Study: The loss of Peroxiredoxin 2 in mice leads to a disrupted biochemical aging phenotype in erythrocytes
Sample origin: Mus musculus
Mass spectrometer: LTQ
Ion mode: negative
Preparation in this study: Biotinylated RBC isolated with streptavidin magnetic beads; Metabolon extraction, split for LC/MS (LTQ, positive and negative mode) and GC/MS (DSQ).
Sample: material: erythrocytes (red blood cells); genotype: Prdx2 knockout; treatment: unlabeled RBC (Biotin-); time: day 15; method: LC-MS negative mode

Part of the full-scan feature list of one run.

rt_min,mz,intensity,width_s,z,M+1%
5.91,835.6,2.3e4,2,-,-
5.91,570.0,2.2e4,3,-,-
5.91,556.0,1.5e4,4,1,43
5.92,250.3,1.5e4,5,-,-
5.93,459.6,3.6e4,3,-,-
5.94,473.9,6.8e4,2,1,36
5.94,124.1,6.3e4,36,-,-
5.94,460.4,2.3e4,3,-,-
5.94,618.6,1.7e4,4,-,-
5.94,337.4,1.5e4,2,-,-
5.95,403.4,7.2e4,39,-,-
5.95,844.3,1.5e4,6,-,-
5.95,282.4,2.6e4,38,-,-
5.95,367.4,2.3e4,5,-,-
5.95,183.2,2.1e4,54,-,-
5.98,345.4,2.8e5,39,-,-
5.98,595.8,2.9e4,2,1,31
5.98,560.6,2.5e4,39,-,-
5.98,582.2,1.9e4,2,1,40
5.98,211.1,1.5e4,13,-,-
5.99,836.2,4.1e4,11,-,-
5.99,762.6,1.7e4,19,-,-
5.99,822.3,1.7e4,14,-,-
6.01,480.3,9.9e4,2,1,38
6.01,541.9,3.8e4,2,1,22
6.01,790.6,2.3e4,34,-,-
6.01,339.4,1.7e4,3,-,-
6.01,486.1,1.6e4,3,1,31
6.01,569.9,1.2e5,2,1,23
6.01,173.0,6.3e4,30,-,-
6.01,556.1,6.0e4,2,1,48
6.01,499.9,3.4e4,3,1,31
6.01,137.1,1.5e4,52,-,-
6.02,831.7,1.8e5,5,-,-
6.02,570.1,8.9e4,3,1,30
6.02,858.1,3.0e4,14,1,75
6.03,660.7,2.6e4,18,-,-
6.03,406.3,1.9e4,4,-,-
6.03,398.7,1.6e4,11,-,-
6.05,835.7,2.5e4,6,-,-
6.05,149.2,2.0e4,51,-,-
6.05,872.9,1.6e4,3,-,-
6.05,662.7,1.5e4,13,-,-
6.05,372.7,1.6e4,25,-,-
6.06,146.1,1.6e4,45,-,-
6.06,278.3,1.5e4,4,-,-
6.07,325.3,1.7e4,5,-,-
6.08,804.7,1.6e4,4,-,-
6.08,106.3,3.9e4,12,-,-
6.08,596.0,2.8e4,2,1,41
6.08,517.5,1.8e4,38,-,-
6.09,582.1,1.6e4,3,-,-
6.10,833.2,1.6e5,12,-,-
6.10,329.3,1.8e4,10,-,-
6.11,791.6,1.8e4,29,-,-
6.11,397.0,1.7e4,9,-,-
6.11,805.3,1.6e4,7,-,-
6.12,834.2,8.1e4,9,1,28
6.12,135.1,2.4e4,49,-,-
6.13,764.5,5.5e4,9,-,-
6.13,831.1,4.4e4,9,-,-
6.13,759.6,4.4e4,39,-,-
6.14,832.0,3.6e5,10,-,-
6.14,802.4,1.8e4,13,-,-
6.15,559.6,4.7e4,38,-,-
6.15,765.5,2.5e4,10,-,-
6.16,817.5,2.0e4,11,-,-
6.16,298.3,1.5e4,3,-,-
6.16,398.8,2.0e4,8,-,-
6.16,373.4,1.7e4,5,-,-
6.17,465.4,1.6e5,2,1,31
6.18,165.1,7.9e4,51,-,-
6.18,526.8,3.2e4,2,-,-
6.19,164.2,3.4e4,55,-,-
6.19,818.2,1.4e5,14,-,-
6.19,859.8,1.5e4,3,-,-
6.21,819.2,6.7e4,13,1,46
6.23,854.4,1.7e5,3,1,57
6.23,876.6,1.7e4,6,1,60
6.25,831.7,1.4e5,2,-,-
6.26,409.4,1.2e5,3,1,32
6.26,330.6,1.5e4,4,-,-
6.27,339.4,1.8e4,4,-,-
6.28,166.1,3.3e4,51,-,-
6.29,161.1,2.1e4,44,-,-
6.30,145.0,1.4e5,9,-,-
6.30,159.1,4.4e4,15,-,-
6.31,104.2,1.5e4,20,-,-
6.33,119.1,1.7e4,44,-,-
6.33,228.4,1.6e4,10,-,-
6.33,228.9,2.5e4,7,-,-
6.35,190.3,2.8e4,5,-,-
6.36,213.2,6.7e5,4,1,15
6.36,254.5,3.0e5,3,-,-
6.36,253.4,8.6e4,5,-,-
6.36,252.4,1.6e4,6,-,-
6.36,133.2,3.3e4,10,-,-
6.36,103.2,1.8e4,46,-,-
6.37,316.6,1.5e4,29,-,-
6.41,163.2,4.2e4,55,-,-
